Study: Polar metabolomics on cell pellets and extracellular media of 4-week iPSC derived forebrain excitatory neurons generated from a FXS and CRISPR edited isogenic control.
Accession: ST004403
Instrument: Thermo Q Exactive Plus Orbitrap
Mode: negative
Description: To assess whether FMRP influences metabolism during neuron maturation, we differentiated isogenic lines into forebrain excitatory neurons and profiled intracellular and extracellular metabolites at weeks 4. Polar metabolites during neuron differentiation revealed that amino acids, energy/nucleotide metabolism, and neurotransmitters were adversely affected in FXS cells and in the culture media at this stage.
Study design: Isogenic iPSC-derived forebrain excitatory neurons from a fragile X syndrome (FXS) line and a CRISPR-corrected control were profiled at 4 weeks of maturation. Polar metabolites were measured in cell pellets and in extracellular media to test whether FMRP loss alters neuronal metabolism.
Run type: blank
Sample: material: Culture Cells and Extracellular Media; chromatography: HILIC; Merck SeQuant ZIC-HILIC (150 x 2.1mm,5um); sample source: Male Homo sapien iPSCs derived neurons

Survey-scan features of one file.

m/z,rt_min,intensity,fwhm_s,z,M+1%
91.029,1.07,4.2e6,19,-,-
107.043,1.07,1.4e6,43,-,-
99.019,1.07,1.4e6,33,-,-
106.040,1.21,2.0e7,4,-,-
105.045,1.31,1.8e6,10,-,-
106.040,1.60,3.6e7,20,-,-
107.035,1.60,1.4e7,12,-,-
83.024,1.60,1.1e7,6,-,-
136.051,1.60,2.6e6,13,-,-
121.051,1.60,2.3e6,13,1,5
90.008,1.60,1.7e6,10,-,-
108.019,1.60,1.6e6,9,-,-
83.024,1.82,2.1e7,7,-,-
133.040,1.84,2.1e6,20,-,-
106.040,1.87,9.3e7,19,1,6
132.056,1.87,1.7e7,20,-,-
91.029,1.87,1.3e7,21,-,-
92.024,1.87,8.4e6,24,-,-
130.040,1.87,8.0e6,20,-,-
105.045,1.87,7.7e6,19,-,-
121.051,1.87,7.0e6,17,-,-
136.051,1.87,6.7e6,17,-,-
133.051,1.87,6.4e6,24,-,-
90.008,1.87,5.3e6,24,1,5
123.055,1.87,5.1e6,21,1,7
81.044,1.87,4.4e6,26,-,-
265.148,1.91,4.6e6,8,1,11
311.169,1.91,2.6e6,9,1,17
297.153,1.92,2.0e6,9,1,14
122.035,1.96,6.8e6,19,-,-
99.019,1.96,5.4e6,19,-,-
95.024,1.96,3.6e6,21,-,-
94.003,1.96,2.8e6,24,-,-
117.020,1.96,2.2e6,20,-,-
279.233,1.96,1.3e6,10,1,23
447.135,1.96,1.2e6,7,1,28
248.080,2.01,1.5e6,10,2,26
236.096,2.01,2.1e6,7,1,10
99.019,2.08,4.9e6,13,-,-
121.051,2.10,5.6e6,11,-,-
116.024,2.10,3.0e6,118,-,-
78.958,2.10,1.9e6,10,-,-
468.129,2.13,7.9e8,10,1,21
937.267,2.13,3.6e7,10,1,42
130.040,2.13,7.8e6,7,-,-
174.980,2.13,3.0e6,11,-,-
190.073,2.13,2.2e6,101,-,-
117.033,2.13,1.8e6,10,-,-
104.143,2.13,1.6e6,7,-,-
499.111,2.13,3.1e6,8,-,-
500.119,2.13,2.8e6,8,1,24
83.024,2.15,2.4e7,14,-,-
91.029,2.15,1.3e7,6,-,-
134.046,2.15,1.0e7,11,1,7
204.089,2.15,4.1e6,47,-,-
73.016,2.17,2.3e6,28,-,-
157.122,2.20,1.6e6,13,-,-
143.107,2.24,3.8e7,8,1,8
130.040,2.36,9.6e6,93,-,-
105.045,2.36,7.8e6,74,1,9
133.040,2.36,2.9e6,100,-,-
94.003,2.36,2.8e6,65,-,-
114.018,2.36,2.6e6,91,-,-
120.019,2.36,2.3e6,111,-,-
97.039,2.36,2.3e6,121,-,-
143.035,2.36,1.5e6,100,-,-
96.008,2.36,1.5e6,120,-,-
106.040,2.38,9.3e7,6,1,6
82.040,2.38,5.7e6,120,-,-
86.023,2.38,3.0e6,180,-,-
108.055,2.38,3.0e6,120,-,-
111.055,2.38,2.9e6,121,-,-
307.134,2.38,2.3e6,6,1,10
138.030,2.38,2.2e6,120,-,-
391.286,2.38,1.8e6,9,1,29
132.019,2.38,1.7e6,90,-,-
193.072,2.38,1.3e6,101,-,-
398.087,2.41,1.3e7,7,1,13
90.008,2.43,6.5e6,87,-,-
146.035,2.43,3.6e6,120,-,-
117.020,2.43,2.6e6,71,-,-
164.046,2.43,2.4e6,121,-,-
134.071,2.43,2.1e6,121,-,-
135.030,2.43,1.9e6,120,-,-
200.057,2.43,1.5e6,100,-,-
107.035,2.46,3.8e7,53,1,5
109.039,2.46,2.1e7,121,-,-
145.051,2.46,1.9e7,120,1,8
131.035,2.46,1.4e7,118,-,-
120.056,2.46,9.6e6,121,1,7
134.035,2.46,9.4e6,115,1,6
157.051,2.46,9.2e6,120,-,-
118.040,2.46,9.1e6,120,-,-
133.051,2.46,8.0e6,95,-,-
171.067,2.46,8.0e6,122,-,-
121.051,2.46,7.4e6,90,1,7
136.051,2.46,7.2e6,86,-,-
159.067,2.46,6.7e6,120,-,-
123.055,2.46,6.4e6,100,-,-
163.062,2.46,6.2e6,101,1,8
